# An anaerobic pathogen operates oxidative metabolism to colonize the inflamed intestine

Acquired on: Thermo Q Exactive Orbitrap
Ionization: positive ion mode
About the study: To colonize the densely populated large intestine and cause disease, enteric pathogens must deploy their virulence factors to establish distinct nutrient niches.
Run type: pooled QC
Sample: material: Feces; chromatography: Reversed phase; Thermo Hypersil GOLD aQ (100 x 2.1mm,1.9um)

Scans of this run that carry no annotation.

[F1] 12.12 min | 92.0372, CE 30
- 25-60%: 65.4140 67.3945
- 60-100%: 52.0186 89.0024

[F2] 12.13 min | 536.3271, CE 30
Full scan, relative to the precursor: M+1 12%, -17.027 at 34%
- 0-5%: 107.0853 127.0250 129.0212 147.1161 159.1167 161.1328 200.1518 310.2605 340.2608 463.2703 482.2782
- 5-25%: 126.0219 320.2446 338.2563 356.2669 481.2808 501.2910
- 25-60%: 128.0176 465.2696
- 60-100%: 483.2802

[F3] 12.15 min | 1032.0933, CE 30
- 0-5%: 147.1170 159.1169 161.1326 199.1480 208.0639 319.2420 338.2558 450.2673 499.2918
- 5-25%: 337.2524 355.2633 463.2704 481.2810 498.2885
- 25-60%: 126.0219 462.2672
- 60-100%: 480.2778

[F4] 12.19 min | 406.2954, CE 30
- 5-25%: 92.9576 175.8025 335.2362 353.2454 370.2743 388.2859
- 60-100%: 406.2996

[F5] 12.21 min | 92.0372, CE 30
- 25-60%: 90.0011
- 60-100%: 52.0186 89.0025

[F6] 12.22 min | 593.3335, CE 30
- 0-5%: 65.9219 86.0966 285.1591 467.2408 469.2516
- 5-25%: 468.2459
- 25-60%: 343.1651 345.1711
- 60-100%: 344.1703 593.3273

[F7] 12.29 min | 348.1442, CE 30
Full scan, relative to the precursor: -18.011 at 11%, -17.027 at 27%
- 25-60%: 181.9607 295.0951 313.1081
- 60-100%: 253.0852 348.1396

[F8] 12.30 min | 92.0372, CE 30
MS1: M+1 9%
- 25-60%: 88.0652
- 60-100%: 52.0185 89.0022

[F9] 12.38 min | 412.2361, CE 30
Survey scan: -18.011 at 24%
- 25-60%: 67.0541 116.0704 125.0963 189.1118
- 60-100%: 277.2153 279.2323 412.2401

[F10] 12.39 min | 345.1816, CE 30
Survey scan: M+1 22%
- 0-5%: 86.0963 88.0218 95.0854 99.0554 114.0368 132.0479 133.1019 134.0448 175.0537 184.0966 208.1858 222.1286 239.1537 240.1383 243.1157 268.1119 291.1979 303.2055 317.1765
- 5-25%: 57.0702 85.0653 126.0913 142.0864 159.0586 174.0914 261.1267 303.1697 327.1705
- 25-60%: 84.0812 257.1648 299.1751
- 60-100%: 345.1835

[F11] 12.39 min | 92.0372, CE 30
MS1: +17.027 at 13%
- 25-60%: 62.6197 65.4834 82.4629 84.7758
- 60-100%: 52.0186 89.0024

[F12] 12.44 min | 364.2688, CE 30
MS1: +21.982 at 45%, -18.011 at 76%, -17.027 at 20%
- 25-60%: 95.0859 133.1013 153.1273 185.1182
- 60-100%: 275.2006 293.2119

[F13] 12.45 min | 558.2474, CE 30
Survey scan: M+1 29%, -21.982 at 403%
- 0-5%: 62.0248 86.0968 95.9048 100.0440 132.0289 142.0346 540.1923
- 60-100%: 558.2471

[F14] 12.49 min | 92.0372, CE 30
- 5-25%: 87.0152
- 25-60%: 59.9305
- 60-100%: 52.0185 89.0023

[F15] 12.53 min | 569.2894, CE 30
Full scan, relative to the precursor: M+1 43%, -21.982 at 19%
- 5-25%: 60.0814 122.0271 551.7478
- 25-60%: 70.0650 86.0967
- 60-100%: 569.2864

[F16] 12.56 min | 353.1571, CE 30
- 5-25%: 84.0810 95.0856 119.0860 133.0208 210.9573 293.1365 309.2245 317.2114 335.2259
- 60-100%: 353.1562

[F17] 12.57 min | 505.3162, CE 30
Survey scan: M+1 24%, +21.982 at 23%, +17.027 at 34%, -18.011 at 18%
- 25-60%: 84.0813 85.0572 95.0857 115.1188 120.0804 121.1012 159.1165 188.8972 227.1765 322.8885 323.2863 327.7047 392.2536 487.3104
- 60-100%: 86.0968 173.1325 423.2878 451.2866

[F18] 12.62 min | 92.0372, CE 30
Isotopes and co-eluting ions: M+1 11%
- 5-25%: 71.8229 75.2386 76.9255 89.5025
- 60-100%: 52.0185 89.0023

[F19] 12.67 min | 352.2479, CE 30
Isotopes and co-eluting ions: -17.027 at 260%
- 25-60%: 114.1016
- 60-100%: 202.7598 210.0155 334.2126

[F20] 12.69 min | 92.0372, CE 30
- 5-25%: 58.0173 75.0513 78.9620
- 60-100%: 52.0185 89.0022

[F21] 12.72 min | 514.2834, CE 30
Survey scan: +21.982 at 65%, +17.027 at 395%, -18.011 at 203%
- 25-60%: 70.0651 86.0969 174.2235 202.9637 208.0614 214.2507 331.0773 332.0856 335.2366 355.4385 386.7574 455.7611 460.2490 496.2740
- 60-100%: 126.0223 215.1287 478.2642

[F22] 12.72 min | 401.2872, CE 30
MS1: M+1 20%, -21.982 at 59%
- 0-5%: 74.0804 84.0809 169.9888 275.1031 287.9857 388.8561
- 60-100%: 401.2873

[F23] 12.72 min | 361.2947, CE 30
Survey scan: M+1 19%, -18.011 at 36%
- 5-25%: 101.0605 145.1007 161.1322
- 25-60%: 69.0700 83.0860 84.0810 95.0491 95.0856 109.0652 109.1006 121.1012 123.1167 219.2113 282.6918 289.2504 325.2734
- 60-100%: 81.0702 127.0753 307.2627

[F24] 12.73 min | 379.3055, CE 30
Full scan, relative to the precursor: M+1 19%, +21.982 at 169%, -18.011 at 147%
- 25-60%: 72.0807 89.9416 97.9568 109.0282 187.0596 255.8828
- 60-100%: 81.0707 127.0390 361.2816

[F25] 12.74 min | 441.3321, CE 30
- 5-25%: 64.0639 88.9688 177.0552 216.7999 361.3490
- 25-60%: 84.0812 107.9667 210.0085
- 60-100%: 441.3343

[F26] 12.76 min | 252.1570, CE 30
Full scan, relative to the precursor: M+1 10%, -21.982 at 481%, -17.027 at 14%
- 25-60%: 136.0617 234.1581
- 60-100%: 104.1071 252.1557

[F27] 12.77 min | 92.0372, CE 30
- 5-25%: 50.2057 62.5738 69.7253
- 60-100%: 52.0185 89.0021

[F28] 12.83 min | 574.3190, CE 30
- 5-25%: 86.0967 126.0209 253.9826 347.8619
- 25-60%: 453.2987 485.2702
- 60-100%: 122.0271 574.3226

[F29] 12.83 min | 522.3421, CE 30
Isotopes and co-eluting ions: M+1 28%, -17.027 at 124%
- 5-25%: 86.0966 173.1328 183.1923 197.1331 281.8362 458.1082 505.3163
- 25-60%: 148.0039 261.1494 469.2976 486.2645 487.3011
- 60-100%: 522.3491

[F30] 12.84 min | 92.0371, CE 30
- 5-25%: 66.2867 66.5168
- 25-60%: 54.3928 71.9331 85.4640
- 60-100%: 52.0187
